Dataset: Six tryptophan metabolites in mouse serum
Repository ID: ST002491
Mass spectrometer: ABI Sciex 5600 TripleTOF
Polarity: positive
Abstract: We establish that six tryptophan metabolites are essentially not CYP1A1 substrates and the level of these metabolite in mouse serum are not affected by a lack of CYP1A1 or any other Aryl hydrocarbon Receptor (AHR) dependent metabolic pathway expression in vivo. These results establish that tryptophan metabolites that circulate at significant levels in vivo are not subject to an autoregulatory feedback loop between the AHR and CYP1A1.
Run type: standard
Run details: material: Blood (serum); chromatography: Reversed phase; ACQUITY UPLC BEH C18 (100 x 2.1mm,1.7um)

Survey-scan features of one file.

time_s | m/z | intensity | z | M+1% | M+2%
285 | 223.095 | 1.0e2 | - | - | -
285 | 207.063 | 1.0e2 | - | - | -
285 | 193.919 | 8.2e1 | - | - | -
285 | 131.118 | 8.1e1 | - | - | -
285 | 355.107 | 7.3e1 | - | - | -
285 | 311.121 | 5.9e1 | - | - | -
285 | 219.900 | 3.0e1 | - | - | -
288 | 256.083 | 1.3e2 | - | - | -
288 | 303.884 | 8.9e1 | - | - | -
288 | 197.080 | 7.8e1 | - | - | -
288 | 209.941 | 6.9e1 | - | - | -
288 | 296.862 | 6.8e1 | - | - | -
288 | 278.078 | 6.6e1 | - | - | -
288 | 237.941 | 6.1e1 | - | - | -
288 | 216.924 | 5.8e1 | - | - | -
288 | 172.957 | 5.2e1 | - | - | -
288 | 384.251 | 4.6e1 | - | - | -
288 | 98.983 | 3.1e1 | - | - | -
290 | 301.071 | 8.2e1 | - | - | -
290 | 127.039 | 5.3e1 | - | - | -
290 | 193.120 | 3.9e1 | - | - | -
293 | 130.159 | 2.3e2 | - | - | -
293 | 183.073 | 1.0e2 | - | - | -
293 | 178.122 | 7.3e1 | - | - | -
293 | 69.011 | 6.4e1 | - | - | -
293 | 253.180 | 6.3e1 | - | - | -
293 | 150.127 | 4.9e1 | - | - | -
293 | 221.080 | 4.9e1 | - | - | -
293 | 140.963 | 4.1e1 | - | - | -
293 | 128.107 | 3.7e1 | - | - | -
293 | 218.927 | 3.6e1 | - | - | -
293 | 167.105 | 3.5e1 | - | - | -
295 | 122.963 | 5.0e2 | - | - | -
295 | 195.099 | 2.1e2 | - | - | -
295 | 436.345 | 1.9e2 | - | - | -
295 | 55.011 | 1.4e2 | - | - | -
295 | 363.073 | 1.1e2 | - | - | -
295 | 445.119 | 1.1e2 | - | - | -
295 | 77.343 | 8.9e1 | - | - | -
295 | 159.113 | 7.8e1 | - | - | -
295 | 109.943 | 7.4e1 | - | - | -
295 | 386.148 | 6.1e1 | - | - | -
295 | 139.987 | 4.7e1 | - | - | -
298 | 348.887 | 7.3e1 | - | - | -
298 | 191.935 | 6.8e1 | - | - | -
301 | 153.088 | 7.0e1 | - | - | -
301 | 355.070 | 5.7e1 | - | - | -
301 | 123.054 | 5.7e1 | - | - | -
301 | 177.055 | 5.7e1 | - | - | -
301 | 117.959 | 3.8e1 | - | - | -
301 | 136.113 | 3.8e1 | - | - | -
301 | 165.089 | 3.5e1 | - | - | -
303 | 281.050 | 4.7e1 | - | - | -
303 | 56.965 | 4.3e1 | - | - | -
303 | 241.254 | 4.1e1 | - | - | -
303 | 177.090 | 3.1e1 | - | - | -
303 | 141.937 | 2.7e1 | - | - | -
306 | 219.174 | 6.0e1 | - | - | -
306 | 139.961 | 5.4e1 | - | - | -
306 | 278.895 | 5.0e1 | - | - | -
306 | 164.078 | 4.1e1 | - | - | -
306 | 285.846 | 3.5e1 | - | - | -
308 | 327.201 | 3.0e2 | - | - | -
308 | 279.160 | 9.3e1 | - | - | -
308 | 225.115 | 7.2e1 | - | - | -
308 | 363.077 | 7.1e1 | - | - | -
308 | 237.112 | 6.4e1 | - | - | -
308 | 261.127 | 6.1e1 | - | - | -
308 | 179.106 | 6.0e1 | - | - | -
308 | 307.864 | 6.0e1 | - | - | -
308 | 225.916 | 5.2e1 | - | - | -
308 | 253.908 | 4.5e1 | - | - | -
308 | 164.920 | 4.4e1 | - | - | -
308 | 151.113 | 4.1e1 | - | - | -
311 | 363.165 | 4.4e2 | - | - | -
311 | 131.968 | 1.5e2 | - | - | -
311 | 156.042 | 1.5e2 | - | - | -
311 | 239.090 | 1.5e2 | - | - | -
311 | 128.970 | 1.3e2 | - | - | -
311 | 371.314 | 9.2e1 | - | - | -
311 | 167.069 | 8.7e1 | - | - | -
311 | 303.882 | 8.4e1 | - | - | -
311 | 301.138 | 8.3e1 | - | - | -
311 | 183.100 | 7.8e1 | - | - | -
311 | 182.985 | 7.8e1 | - | - | -
311 | 251.093 | 7.6e1 | - | - | -
311 | 204.098 | 7.5e1 | - | - | -
311 | 241.883 | 7.5e1 | - | - | -
311 | 123.098 | 4.3e1 | - | - | -
311 | 140.958 | 3.4e1 | - | - | -
313 | 215.090 | 8.7e1 | - | - | -
313 | 160.963 | 5.8e1 | - | - | -
313 | 157.965 | 3.8e1 | - | - | -
313 | 265.178 | 3.2e1 | - | - | -
313 | 89.507 | 2.8e1 | - | - | -
316 | 135.926 | 4.6e1 | - | - | -
316 | 139.113 | 2.3e1 | - | - | -
321 | 457.265 | 4.2e2 | - | - | -
321 | 171.099 | 1.3e2 | - | - | -
321 | 140.990 | 6.7e1 | - | - | -
321 | 269.137 | 3.4e1 | - | - | -
324 | 301.141 | 1.3e2 | - | - | -
324 | 141.070 | 1.0e2 | - | - | -
324 | 77.999 | 9.7e1 | - | - | -
324 | 209.079 | 8.7e1 | - | - | -
324 | 343.835 | 8.5e1 | - | - | -
324 | 253.180 | 7.6e1 | - | - | -
324 | 138.973 | 6.7e1 | - | - | -
324 | 251.127 | 5.6e1 | - | - | -
324 | 256.079 | 5.4e1 | - | - | -
324 | 88.075 | 4.5e1 | - | - | -
324 | 171.147 | 4.4e1 | - | - | -
324 | 87.924 | 3.5e1 | - | - | -
326 | 82.996 | 2.0e2 | - | - | -
326 | 301.073 | 1.7e2 | - | - | -
326 | 370.877 | 1.4e2 | - | - | -
326 | 332.279 | 1.1e2 | - | - | -
326 | 62.865 | 1.0e2 | - | - | -
326 | 332.097 | 9.1e1 | - | - | -
326 | 110.008 | 8.7e1 | - | - | -
326 | 90.507 | 7.9e1 | - | - | -
326 | 372.104 | 5.6e1 | - | - | -
326 | 121.064 | 4.6e1 | - | - | -
326 | 331.815 | 4.6e1 | - | - | -
329 | 144.065 | 3.8e1 | - | - | -
329 | 225.111 | 3.5e1 | - | - | -
329 | 69.494 | 2.5e1 | - | - | -
332 | 519.138 | 1.2e2 | - | - | -
332 | 351.100 | 7.0e1 | - | - | -
332 | 69.010 | 5.1e1 | - | - | -
332 | 295.854 | 4.9e1 | - | - | -
332 | 250.188 | 4.2e1 | - | - | -
332 | 76.486 | 4.1e1 | - | - | -
332 | 536.163 | 3.9e1 | - | - | -
332 | 286.829 | 3.6e1 | - | - | -
332 | 110.060 | 3.4e1 | - | - | -
334 | 332.095 | 9.0e1 | - | - | -
334 | 371.098 | 8.5e1 | - | - | -
334 | 288.920 | 6.0e1 | - | - | -
334 | 213.144 | 4.3e1 | - | - | -
337 | 408.885 | 1.9e2 | - | - | -
337 | 68.993 | 1.9e2 | - | - | -
337 | 169.086 | 5.2e1 | - | - | -
337 | 400.164 | 5.2e1 | - | - | -
337 | 207.099 | 4.8e1 | - | - | -
337 | 348.885 | 4.2e1 | - | - | -
337 | 67.021 | 4.0e1 | - | - | -
337 | 389.255 | 3.7e1 | - | - | -
337 | 128.106 | 3.3e1 | - | - | -
339 | 215.125 | 1.6e2 | - | - | -
339 | 305.157 | 7.8e1 | - | - | -
339 | 223.094 | 6.8e1 | - | - | -
339 | 201.075 | 3.3e1 | - | - | -
342 | 177.054 | 4.4e1 | - | - | -
342 | 165.090 | 4.1e1 | - | - | -
342 | 101.964 | 3.4e1 | - | - | -
345 | 274.094 | 5.5e1 | - | - | -
345 | 56.049 | 5.2e1 | - | - | -
345 | 195.120 | 4.8e1 | - | - | -
345 | 216.924 | 3.7e1 | - | - | -
345 | 73.944 | 3.6e1 | - | - | -
345 | 164.143 | 2.1e1 | - | - | -
347 | 218.926 | 5.8e1 | - | - | -
347 | 284.833 | 5.1e1 | - | - | -
347 | 179.106 | 4.2e1 | - | - | -
350 | 285.132 | 9.2e1 | - | - | -
350 | 177.090 | 6.6e1 | - | - | -
350 | 209.944 | 6.1e1 | - | - | -
350 | 221.154 | 5.5e1 | - | - | -
350 | 263.898 | 4.8e1 | - | - | -
350 | 158.096 | 4.6e1 | - | - | -
350 | 193.120 | 4.1e1 | - | - | -
350 | 125.060 | 3.9e1 | - | - | -
352 | 293.852 | 1.2e2 | - | - | -
352 | 245.099 | 9.5e1 | - | - | -
352 | 303.142 | 8.4e1 | - | - | -
352 | 356.278 | 8.0e1 | - | - | -
352 | 294.859 | 6.9e1 | - | - | -
352 | 235.168 | 6.8e1 | - | - | -
352 | 191.105 | 6.1e1 | - | - | -
352 | 187.924 | 6.0e1 | - | - | -
352 | 164.920 | 5.9e1 | - | - | -
352 | 134.081 | 5.6e1 | - | - | -
352 | 241.104 | 5.3e1 | - | - | -
352 | 161.012 | 4.8e1 | - | - | -
352 | 91.054 | 4.4e1 | - | - | -
352 | 145.133 | 3.3e1 | - | - | -
355 | 314.147 | 6.5e1 | - | - | -
355 | 213.081 | 4.2e1 | - | - | -
358 | 155.002 | 2.2e2 | - | - | -
358 | 52.006 | 5.6e1 | - | - | -
358 | 265.109 | 4.0e1 | - | - | -
360 | 309.204 | 1.6e2 | - | - | -
360 | 336.128 | 1.2e2 | - | - | -
360 | 386.151 | 9.7e1 | - | - | -
360 | 183.075 | 8.3e1 | - | - | -
360 | 225.914 | 6.4e1 | - | - | -
360 | 102.091 | 6.3e1 | - | - | -
363 | 114.970 | 1.7e2 | - | - | -
363 | 119.088 | 1.6e2 | - | - | -
